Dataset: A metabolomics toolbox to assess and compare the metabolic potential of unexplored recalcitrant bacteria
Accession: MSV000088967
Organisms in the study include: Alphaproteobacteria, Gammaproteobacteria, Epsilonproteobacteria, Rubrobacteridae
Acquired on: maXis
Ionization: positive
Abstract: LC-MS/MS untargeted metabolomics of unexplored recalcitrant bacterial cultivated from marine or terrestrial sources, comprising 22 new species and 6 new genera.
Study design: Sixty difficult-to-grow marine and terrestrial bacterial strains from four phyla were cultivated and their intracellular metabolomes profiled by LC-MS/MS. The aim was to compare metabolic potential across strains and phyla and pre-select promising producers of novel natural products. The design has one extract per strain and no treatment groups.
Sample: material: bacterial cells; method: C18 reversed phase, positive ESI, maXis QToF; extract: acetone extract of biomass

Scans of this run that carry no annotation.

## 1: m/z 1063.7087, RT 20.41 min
781.4539 3
903.5997 2
1061.6918 15
1063.7084 100

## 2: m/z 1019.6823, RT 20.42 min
90.9767 1
859.5725 1
1017.6690 12
1019.6838 100

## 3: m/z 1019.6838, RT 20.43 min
737.4305 2
859.5789 1
1017.6694 15
1019.6838 100

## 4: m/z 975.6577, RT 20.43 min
226.9511 1
430.9150 1
693.4026 2
973.6396 9
975.6575 100

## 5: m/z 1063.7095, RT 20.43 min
309.2792 1
781.4530 3
782.4576 2
903.6022 2
1061.6929 22
1063.7085 100

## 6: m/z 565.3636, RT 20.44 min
90.9769 3
158.9641 1
187.1334 2
226.9512 11
309.2793 4
310.2828 2
362.9267 2
562.8547 1
563.3539 2
565.3629 100

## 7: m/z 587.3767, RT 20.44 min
187.1334 2
309.2791 5
584.8699 2
585.3664 2
585.3965 1
585.8662 3
587.3754 100

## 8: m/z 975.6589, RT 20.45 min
90.9762 1
309.2787 1
693.4037 1
765.4232 1
973.6435 15
975.6590 100

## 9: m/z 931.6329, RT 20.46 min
929.6176 9
931.6324 100

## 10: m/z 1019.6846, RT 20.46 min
309.2799 1
737.4286 1
809.4501 1
859.5735 2
1017.6688 25
1019.6835 100

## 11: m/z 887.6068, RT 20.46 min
821.5575 1
885.5894 4
887.6055 100

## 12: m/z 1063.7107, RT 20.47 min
781.4534 2
903.6016 2
904.6031 2
1061.6943 31
1063.7084 100

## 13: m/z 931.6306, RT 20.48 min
865.5842 1
929.6159 15
931.6318 100

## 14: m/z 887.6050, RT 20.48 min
885.5896 7
887.6059 100

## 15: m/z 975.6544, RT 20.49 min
90.9767 1
226.9519 1
430.9131 1
973.6414 25
975.6572 100

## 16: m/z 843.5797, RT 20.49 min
841.5637 4
843.5788 100

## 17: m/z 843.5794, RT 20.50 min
226.9524 2
841.5627 6
843.5786 100

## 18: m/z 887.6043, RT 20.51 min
885.5895 17
887.6049 100

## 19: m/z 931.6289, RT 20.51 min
649.3748 1
929.6163 28
931.6313 100

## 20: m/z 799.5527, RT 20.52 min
662.4406 5
799.5537 100

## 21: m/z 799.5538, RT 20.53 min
226.9518 2
323.2953 4
662.4407 3
797.5371 3
799.5540 100

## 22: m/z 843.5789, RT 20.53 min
841.5639 13
843.5786 100

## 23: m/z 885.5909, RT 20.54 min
187.1330 10
309.2796 10
310.2821 7
883.5795 11
885.5900 100

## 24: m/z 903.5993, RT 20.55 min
90.9770 7
226.9519 7
430.9131 5
901.5655 8
903.5964 100

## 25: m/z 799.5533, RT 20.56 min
226.9525 2
309.2784 2
323.2955 6
662.4389 4
797.5363 10
799.5527 100

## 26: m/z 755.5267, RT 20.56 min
323.2943 10
753.9688 5
755.5273 100

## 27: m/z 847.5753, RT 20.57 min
844.5815 5
845.5878 17
847.5751 100

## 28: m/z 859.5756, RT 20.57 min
858.5416 6
859.5739 100

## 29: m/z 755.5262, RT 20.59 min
309.2798 5
323.2957 7
753.4743 5
753.5101 9
753.9675 6
755.5279 100

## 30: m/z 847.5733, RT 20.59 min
845.5538 5
845.5877 8
847.5737 100

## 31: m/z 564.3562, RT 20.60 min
90.9767 3
226.9514 10
309.2795 5
564.3555 100

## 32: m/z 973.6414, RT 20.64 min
309.2783 3
971.6176 5
973.6424 100

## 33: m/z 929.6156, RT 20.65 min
309.2798 2
927.6020 7
929.6162 100

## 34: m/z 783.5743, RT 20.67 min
309.2789 8
393.2975 100
394.3006 23
413.2663 52
414.2698 12
415.2731 3
650.4387 3
781.4989 4

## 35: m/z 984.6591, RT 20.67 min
309.2791 4
982.6221 4
984.6583 100

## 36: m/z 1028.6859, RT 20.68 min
309.2793 5
413.2658 6
1026.6488 6
1028.6835 100

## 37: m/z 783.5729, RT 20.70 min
309.2791 7
393.2978 100
394.3008 24
395.3037 4
413.2661 46
414.2703 15
650.4404 5
781.5053 5
782.0016 4

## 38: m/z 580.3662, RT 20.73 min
199.1335 3
283.2632 2
309.2791 2
578.3654 1
580.3665 100

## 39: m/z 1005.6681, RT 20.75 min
199.1335 1
309.2791 3
749.4238 2
887.5724 1
1003.6570 4
1005.6657 100

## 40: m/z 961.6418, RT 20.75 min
309.2777 2
959.6240 3
961.6405 100
